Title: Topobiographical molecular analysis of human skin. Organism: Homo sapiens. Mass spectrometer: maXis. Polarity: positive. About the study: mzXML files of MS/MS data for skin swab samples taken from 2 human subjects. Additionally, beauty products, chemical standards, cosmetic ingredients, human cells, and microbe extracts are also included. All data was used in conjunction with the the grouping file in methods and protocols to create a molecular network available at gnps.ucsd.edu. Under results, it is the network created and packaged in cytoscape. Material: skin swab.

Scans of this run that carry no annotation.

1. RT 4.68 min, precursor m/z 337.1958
116.998; 0.02
183.068; 0.03
197.075; 0.04
209.117; 0.06
215.164; 0.03
217.161; 0.03
223.093; 0.04
257.186; 0.03
257.265; 0.03
276.804; 0.03
283.174; 0.03
303.188; 0.04
335.220; 0.20
337.198; 1.00

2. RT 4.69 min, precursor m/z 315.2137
105.032; 0.33
125.094; 0.13
141.091; 0.08
149.058; 1.00
150.061; 0.08
153.089; 0.11
171.102; 0.12
189.111; 0.10
223.133; 0.10
233.190; 0.14
261.187; 0.17
279.194; 0.50
280.197; 0.23
280.263; 0.09

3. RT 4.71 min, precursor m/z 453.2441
151.078; 0.04
177.090; 0.04
189.112; 0.04
191.109; 0.05
211.130; 0.04
227.127; 0.19
227.245; 0.05
263.202; 0.04
413.255; 0.07
415.257; 0.05
436.260; 0.04
451.225; 0.08
451.261; 0.08
453.244; 1.00

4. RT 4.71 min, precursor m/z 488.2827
105.073; 0.15
109.101; 0.19
156.079; 0.14
227.126; 1.00
228.128; 0.21
243.158; 0.14
245.138; 0.56
267.161; 0.19
283.152; 0.21
453.245; 0.94
453.328; 0.18
454.249; 0.42
455.253; 0.19
469.283; 0.20

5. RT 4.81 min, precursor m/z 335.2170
106.037; 0.04
109.067; 0.04
129.069; 0.04
149.057; 0.07
150.061; 0.14
183.104; 0.04
193.165; 0.04
274.141; 0.05
284.139; 0.04
317.209; 0.08
318.207; 0.05
333.158; 0.04
333.203; 0.11
335.219; 1.00

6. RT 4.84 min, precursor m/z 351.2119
121.074; 0.07
122.069; 0.06
125.097; 0.08
127.078; 0.07
136.003; 0.09
173.131; 0.06
174.131; 0.08
195.100; 0.11
199.056; 0.06
204.094; 0.07
272.097; 0.07
275.194; 0.11
349.197; 0.31
351.212; 1.00

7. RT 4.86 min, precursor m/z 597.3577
135.077; 0.09
163.075; 0.11
215.054; 0.09
295.199; 0.09
305.126; 0.09
321.175; 0.09
397.266; 0.09
439.280; 0.09
491.371; 0.11
546.385; 0.09
561.316; 0.11
594.333; 0.11
595.337; 0.19
597.357; 1.00

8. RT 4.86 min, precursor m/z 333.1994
105.033; 0.39
149.060; 1.00
150.063; 0.07
155.102; 0.20
173.111; 0.08
211.091; 0.06
223.094; 0.07
270.270; 0.08
279.207; 0.08
298.203; 0.07
315.223; 0.08
316.216; 0.09
331.184; 0.10
333.200; 0.14

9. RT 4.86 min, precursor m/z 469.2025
105.070; 0.08
110.072; 0.07
205.112; 0.07
261.109; 0.08
267.164; 0.09
291.182; 0.07
297.201; 0.10
354.068; 0.08
393.258; 0.07
409.177; 0.12
413.255; 0.09
425.235; 0.07
435.268; 0.08
469.202; 1.00

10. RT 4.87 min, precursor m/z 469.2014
105.072; 0.08
119.085; 0.08
141.111; 0.07
147.111; 0.07
221.150; 0.08
261.108; 0.17
275.205; 0.09
277.218; 0.08
287.169; 0.09
295.188; 0.13
371.195; 0.07
409.182; 0.13
418.272; 0.08
469.202; 1.00

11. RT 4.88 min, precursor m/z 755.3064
117.066; 0.16
167.083; 0.14
169.099; 0.12
183.114; 0.11
193.105; 0.11
295.835; 0.11
395.172; 0.20
395.248; 0.16
657.357; 0.12
695.285; 0.14
751.353; 0.11
752.435; 0.12
753.407; 0.11
755.310; 1.00

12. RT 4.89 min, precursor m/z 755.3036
105.069; 0.10
181.099; 0.09
195.112; 0.06
209.116; 0.06
227.122; 0.07
245.071; 0.08
308.193; 0.08
409.254; 0.08
458.282; 0.06
494.241; 0.08
719.443; 0.08
753.287; 0.07
753.434; 0.06
755.310; 1.00

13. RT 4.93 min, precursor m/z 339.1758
117.071; 0.07
137.058; 0.11
163.074; 0.10
179.106; 0.07
195.073; 0.08
211.093; 0.34
212.096; 0.10
261.151; 0.15
287.115; 0.07
321.165; 0.13
337.106; 1.00
337.197; 0.10
337.230; 0.10
339.176; 0.83

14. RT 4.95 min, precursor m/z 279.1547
91.055; 0.09
107.046; 0.08
119.085; 0.08
125.094; 0.09
131.082; 0.08
158.060; 0.09
167.140; 0.08
189.113; 0.09
205.155; 0.10
224.150; 0.08
237.129; 0.08
241.181; 0.09
277.174; 0.14
279.156; 1.00

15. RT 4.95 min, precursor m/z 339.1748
105.035; 0.06
121.100; 0.05
149.017; 0.05
155.106; 0.07
160.983; 0.06
167.107; 0.06
211.093; 0.08
267.108; 0.05
275.198; 0.07
305.171; 0.11
319.221; 0.07
337.103; 1.00
337.197; 0.15
339.177; 0.23

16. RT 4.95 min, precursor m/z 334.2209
105.032; 0.19
106.038; 0.08
107.085; 0.09
109.027; 0.08
125.055; 0.07
149.059; 1.00
150.060; 0.18
171.100; 0.10
175.113; 0.08
179.111; 0.07
244.117; 0.08
245.140; 0.07
295.062; 0.07
315.171; 0.08

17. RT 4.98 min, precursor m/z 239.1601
91.057; 0.06
105.033; 0.26
106.037; 0.09
111.083; 0.06
115.075; 0.06
123.086; 0.06
125.100; 0.07
163.074; 1.00
164.078; 0.07
177.162; 0.06
202.173; 0.06
221.113; 0.12
223.168; 0.07
239.161; 0.76

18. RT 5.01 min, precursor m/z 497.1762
133.028; 0.10
153.086; 0.15
200.151; 0.14
253.146; 0.14
261.109; 0.32
295.199; 0.10
337.105; 0.12
417.262; 0.12
443.334; 0.11
459.288; 0.13
461.286; 0.14
463.299; 0.14
477.318; 0.13
497.177; 1.00

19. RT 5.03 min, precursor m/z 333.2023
91.058; 0.06
105.034; 0.36
121.067; 0.06
143.097; 0.07
149.059; 1.00
150.062; 0.39
155.107; 0.10
197.041; 0.06
213.093; 0.06
278.214; 0.11
292.157; 0.06
316.245; 0.06
331.179; 0.08
333.202; 0.53

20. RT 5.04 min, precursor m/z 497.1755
150.065; 0.05
167.106; 0.04
233.154; 0.04
261.106; 0.04
277.181; 0.06
337.106; 0.05
339.126; 0.04
387.773; 0.04
445.288; 0.04
463.307; 0.04
480.297; 0.07
481.271; 0.04
495.285; 0.05
497.178; 1.00

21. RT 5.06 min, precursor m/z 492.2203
105.033; 0.57
117.090; 0.41
125.096; 0.15
149.059; 1.00
176.136; 0.12
183.114; 0.14
184.072; 0.16
193.084; 0.47
265.102; 0.20
307.195; 0.21
341.102; 0.30
342.101; 0.17
475.189; 0.20
490.273; 0.12

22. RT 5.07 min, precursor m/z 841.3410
105.069; 0.09
117.069; 0.11
131.083; 0.08
155.082; 0.08
157.098; 0.08
167.085; 0.09
168.095; 0.11
191.081; 0.09
221.128; 0.12
222.126; 0.09
421.197; 0.10
541.238; 0.10
721.298; 0.07
841.344; 1.00

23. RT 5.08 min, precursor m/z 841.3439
131.084; 0.12
135.079; 0.09
181.103; 0.07
193.097; 0.09
196.121; 0.06
221.131; 0.18
237.158; 0.07
243.137; 0.07
279.171; 0.10
334.955; 0.06
361.180; 0.08
528.288; 0.07
700.324; 0.10
841.345; 1.00

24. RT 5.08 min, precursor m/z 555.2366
96.055; 0.09
117.069; 0.12
129.067; 0.12
143.108; 0.10
267.157; 0.12
317.164; 0.08
353.978; 0.08
399.230; 0.09
437.239; 0.14
520.323; 0.08
536.317; 0.08
539.364; 0.11
553.318; 0.13
555.239; 1.00

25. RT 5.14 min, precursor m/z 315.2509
95.089; 0.07
105.035; 0.35
106.087; 0.10
109.099; 0.10
149.059; 1.00
150.062; 0.10
209.158; 0.07
261.217; 0.19
277.213; 0.14
279.231; 0.27
280.234; 0.14
295.228; 0.09
300.283; 0.17
313.336; 0.07

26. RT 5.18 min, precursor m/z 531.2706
119.084; 1.00
133.064; 0.17
185.116; 0.10
189.048; 0.11
235.151; 0.10
263.123; 0.19
267.160; 0.13
289.177; 0.10
307.121; 0.11
397.201; 0.19
415.206; 0.11
515.309; 0.11
528.320; 0.12
531.274; 0.23

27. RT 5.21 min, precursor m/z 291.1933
137.095; 0.23
165.092; 0.16
171.113; 0.32
173.120; 0.15
189.122; 0.14
191.107; 0.16
193.123; 0.14
207.137; 0.45
215.141; 0.16
227.179; 0.17
245.193; 0.20
273.182; 0.28
274.183; 0.22
291.194; 1.00

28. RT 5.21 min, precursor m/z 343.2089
99.077; 0.08
105.033; 0.58
109.099; 0.10
153.089; 0.08
155.107; 0.09
163.075; 1.00
164.078; 0.17
171.102; 0.12
189.110; 0.14
190.115; 0.10
209.118; 0.10
289.169; 0.08
325.199; 0.22
343.210; 0.10

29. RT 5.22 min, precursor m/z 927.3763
91.054; 0.08
131.085; 0.11
141.069; 0.08
159.117; 0.08
179.086; 0.10
191.081; 0.11
201.126; 0.09
365.217; 0.07
367.214; 0.07
426.234; 0.07
567.256; 0.10
627.276; 0.09
923.008; 0.14
927.381; 1.00

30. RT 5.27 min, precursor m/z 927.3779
105.070; 0.10
181.100; 0.10
199.109; 0.09
261.179; 0.10
305.189; 0.09
365.209; 0.12
567.256; 0.12
568.270; 0.12
627.281; 0.11
747.312; 0.10
923.006; 0.13
924.432; 0.11
924.517; 0.09
927.381; 1.00

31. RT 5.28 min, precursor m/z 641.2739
105.029; 0.11
121.099; 0.09
129.069; 0.10
199.141; 0.11
277.215; 0.17
291.187; 0.09
295.227; 0.13
331.184; 0.27
335.216; 0.31
337.105; 0.09
352.715; 0.09
587.383; 0.13
605.341; 0.09
641.276; 1.00

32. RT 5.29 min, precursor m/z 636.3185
129.070; 0.20
145.097; 0.13
199.147; 0.24
259.166; 0.53
309.213; 0.18
319.188; 0.36
331.184; 0.25
332.188; 0.20
365.138; 0.22
559.278; 1.00
560.275; 0.17
561.267; 0.14
633.360; 0.14
636.324; 0.14

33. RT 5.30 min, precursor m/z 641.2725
129.069; 0.16
133.098; 0.26
143.082; 0.14
149.061; 0.17
183.103; 0.19
227.165; 0.14
291.193; 0.15
331.187; 0.16
335.215; 0.14
337.101; 0.12
537.218; 0.12
587.328; 0.14
639.383; 0.26
641.277; 1.00

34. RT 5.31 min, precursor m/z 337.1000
91.055; 0.03
99.085; 0.04
117.063; 0.03
133.086; 0.03
137.135; 0.03
176.173; 0.03
213.162; 0.03
232.008; 0.04
294.009; 0.03
297.085; 0.03
321.205; 0.05
329.678; 0.03
335.218; 0.40
337.104; 1.00

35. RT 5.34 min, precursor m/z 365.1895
137.099; 0.19
219.173; 0.26
237.226; 0.19
243.096; 0.21
248.169; 0.19
267.086; 0.21
271.147; 0.19
287.156; 0.23
316.107; 0.21
321.199; 0.20
325.676; 0.18
325.938; 0.18
363.183; 0.27
365.194; 1.00

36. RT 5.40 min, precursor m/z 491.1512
105.033; 0.14
149.059; 0.28
179.000; 0.04
267.053; 0.03
327.050; 0.03
332.147; 0.04
334.095; 1.00
335.098; 0.11
336.093; 0.04
371.079; 0.10
389.088; 0.04
475.106; 0.16
476.111; 0.07
489.291; 0.04

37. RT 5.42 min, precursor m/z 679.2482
105.031; 0.04
149.062; 0.07
207.139; 0.04
245.069; 0.04
337.103; 0.54
338.109; 0.14
362.118; 0.04
365.135; 1.00
365.185; 0.06
366.138; 0.23
391.211; 0.04
405.255; 0.05
643.428; 0.04
677.394; 0.07

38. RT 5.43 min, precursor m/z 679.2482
125.095; 0.05
163.072; 0.06
337.103; 0.50
337.187; 0.04
338.104; 0.08
365.136; 1.00
365.219; 0.06
366.139; 0.29
366.233; 0.04
367.145; 0.04
367.247; 0.05
369.190; 0.03
645.342; 0.04
677.406; 0.05

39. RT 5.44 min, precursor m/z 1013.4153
143.085; 0.11
193.100; 0.12
195.116; 0.13
211.112; 0.12
349.199; 0.12
391.228; 0.11
507.297; 0.11
523.317; 0.11
693.329; 0.10
693.434; 0.13
714.319; 0.10
894.364; 0.12
1010.483; 0.12
1013.424; 1.00

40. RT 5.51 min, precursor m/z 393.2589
135.082; 0.07
151.144; 0.07
187.117; 0.07
212.125; 0.08
224.181; 0.07
245.222; 0.07
256.096; 0.07
280.191; 0.07
298.103; 0.07
372.249; 0.10
373.248; 0.11
374.214; 0.07
390.720; 0.07
393.261; 1.00

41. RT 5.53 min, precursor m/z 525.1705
133.100; 0.08
163.109; 0.07
199.100; 0.05
211.132; 0.07
213.150; 0.05
221.148; 0.05
223.141; 0.05
279.200; 0.05
338.098; 0.05
360.275; 0.08
365.135; 0.11
507.329; 0.06
523.318; 0.08
525.170; 1.00

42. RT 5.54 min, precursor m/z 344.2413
105.034; 0.52
123.046; 0.09
124.045; 0.06
163.074; 1.00
175.113; 0.11
185.114; 0.08
193.121; 0.91
194.126; 0.18
271.226; 0.13
273.252; 0.06
291.195; 0.75
292.198; 0.17
309.211; 0.14
310.203; 0.08

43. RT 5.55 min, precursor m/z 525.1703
128.061; 0.08
149.061; 0.08
185.129; 0.09
213.127; 0.14
237.184; 0.08
279.207; 0.12
314.176; 0.09
365.136; 0.21
452.745; 0.08
471.346; 0.11
491.279; 0.09
522.351; 0.08
523.303; 0.14
525.172; 1.00

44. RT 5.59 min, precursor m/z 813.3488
93.068; 0.07
105.069; 0.08
119.082; 0.07
149.090; 0.08
155.087; 0.06
171.118; 0.07
210.137; 0.07
251.177; 0.10
252.187; 0.07
312.204; 0.06
393.209; 0.07
573.258; 0.10
753.332; 0.07
813.352; 1.00

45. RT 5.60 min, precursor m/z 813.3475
119.086; 0.08
131.081; 0.12
143.084; 0.07
147.122; 0.08
159.117; 0.07
209.134; 0.07
289.174; 0.08
295.162; 0.09
393.200; 0.07
453.212; 0.08
810.393; 0.07
811.335; 0.09
811.421; 0.08
813.348; 1.00

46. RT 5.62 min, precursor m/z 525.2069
137.099; 0.06
161.139; 0.06
213.125; 0.06
261.106; 0.11
262.109; 0.07
282.131; 0.06
365.136; 0.16
375.247; 0.07
473.367; 0.07
489.306; 0.07
491.372; 0.07
523.289; 0.07
523.327; 0.06
525.209; 1.00

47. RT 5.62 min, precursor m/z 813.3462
117.070; 0.17
131.080; 0.12
183.114; 0.16
195.115; 0.23
251.176; 0.14
269.196; 0.16
311.192; 0.13
513.241; 0.13
573.260; 0.15
732.348; 0.28
733.344; 0.13
810.423; 0.13
811.359; 0.13
813.349; 1.00

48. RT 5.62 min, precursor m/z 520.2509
105.032; 0.32
117.089; 0.34
118.093; 0.12
149.022; 0.11
163.075; 1.00
164.077; 0.11
207.063; 0.20
221.117; 0.18
261.105; 0.10
263.114; 0.11
449.329; 0.11
503.224; 0.13
503.292; 0.11
517.310; 0.13

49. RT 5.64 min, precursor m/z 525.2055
105.034; 0.06
157.081; 0.05
199.161; 0.05
209.116; 0.04
209.155; 0.07
282.148; 0.05
365.134; 0.10
366.136; 0.05
487.338; 0.05
491.362; 0.05
522.338; 0.07
523.300; 0.07
523.343; 0.08
525.207; 1.00

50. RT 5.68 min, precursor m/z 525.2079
139.076; 0.11
140.963; 0.09
163.075; 0.15
199.154; 0.08
243.106; 0.09
281.154; 0.08
293.217; 0.12
295.186; 0.12
365.135; 0.27
415.238; 0.08
490.354; 0.09
491.311; 0.11
522.301; 0.12
525.208; 1.00

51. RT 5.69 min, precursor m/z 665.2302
125.064; 0.14
147.118; 0.08
149.063; 0.09
189.116; 0.08
214.133; 0.09
337.102; 0.95
337.225; 0.11
338.108; 0.28
351.119; 1.00
352.125; 0.11
353.133; 0.13
469.303; 0.13
650.386; 0.14
662.417; 0.10

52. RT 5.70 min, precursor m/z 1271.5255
591.319; 0.15
791.377; 0.17
851.384; 0.21
971.421; 0.25
1031.444; 0.17
1091.454; 0.26
1092.468; 0.29
1151.475; 0.21
1152.505; 0.17
1153.467; 0.19
1211.514; 0.66
1212.506; 0.16
1267.567; 0.20
1271.525; 1.00

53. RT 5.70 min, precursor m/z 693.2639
105.033; 0.12
253.157; 0.12
345.191; 0.10
351.117; 0.63
352.124; 0.15
365.136; 1.00
366.138; 0.30
367.137; 0.08
367.238; 0.08
381.121; 0.09
437.299; 0.08
659.426; 0.08
675.442; 0.11
691.403; 0.08

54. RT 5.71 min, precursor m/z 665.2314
109.102; 0.08
253.136; 0.12
306.175; 0.08
337.102; 0.80
338.109; 0.18
351.118; 1.00
352.120; 0.26
353.122; 0.22
353.189; 0.08
420.223; 0.08
535.301; 0.08
636.302; 0.08
662.388; 0.10
663.376; 0.09

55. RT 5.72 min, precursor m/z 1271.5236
234.132; 0.22
469.268; 0.16
911.404; 0.17
971.419; 0.19
1031.447; 0.21
1032.447; 0.23
1091.472; 0.25
1151.485; 0.28
1152.490; 0.40
1211.510; 0.41
1212.519; 0.40
1267.568; 0.22
1268.570; 0.13
1271.525; 1.00

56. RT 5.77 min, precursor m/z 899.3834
131.084; 0.06
169.098; 0.06
197.133; 0.09
203.106; 0.09
384.453; 0.07
479.239; 0.06
507.306; 0.08
539.261; 0.09
561.341; 0.07
818.376; 0.10
819.387; 0.07
895.414; 0.08
897.384; 0.10
899.388; 1.00

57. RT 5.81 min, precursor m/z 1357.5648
1057.469; 0.12
1117.481; 0.12
1118.478; 0.11
1177.506; 0.10
1178.524; 0.11
1237.526; 0.21
1238.530; 0.18
1239.536; 0.09
1297.549; 0.23
1298.548; 0.11
1300.541; 0.09
1352.609; 0.08
1354.616; 0.09
1357.565; 1.00

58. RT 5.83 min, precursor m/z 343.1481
105.033; 0.40
109.098; 0.05
119.087; 0.05
132.980; 0.05
133.038; 0.05
133.106; 0.06
153.086; 0.05
163.074; 1.00
164.078; 0.23
215.015; 0.06
251.201; 0.05
293.208; 0.09
329.231; 0.05
341.262; 0.10

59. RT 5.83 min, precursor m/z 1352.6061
131.081; 0.27
157.101; 0.26
197.129; 0.26
311.179; 0.26
321.178; 0.26
435.266; 0.33
496.304; 0.28
1057.487; 0.26
1117.481; 0.29
1177.506; 0.39
1237.528; 0.64
1297.545; 0.32
1298.569; 0.31
1352.615; 1.00

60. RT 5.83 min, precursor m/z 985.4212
131.086; 0.16
173.099; 0.18
304.210; 0.17
363.231; 0.20
411.237; 0.13
497.348; 0.13
653.164; 0.13
685.316; 0.16
745.352; 0.13
746.333; 0.12
805.379; 0.17
905.417; 0.15
981.479; 0.14
985.423; 1.00
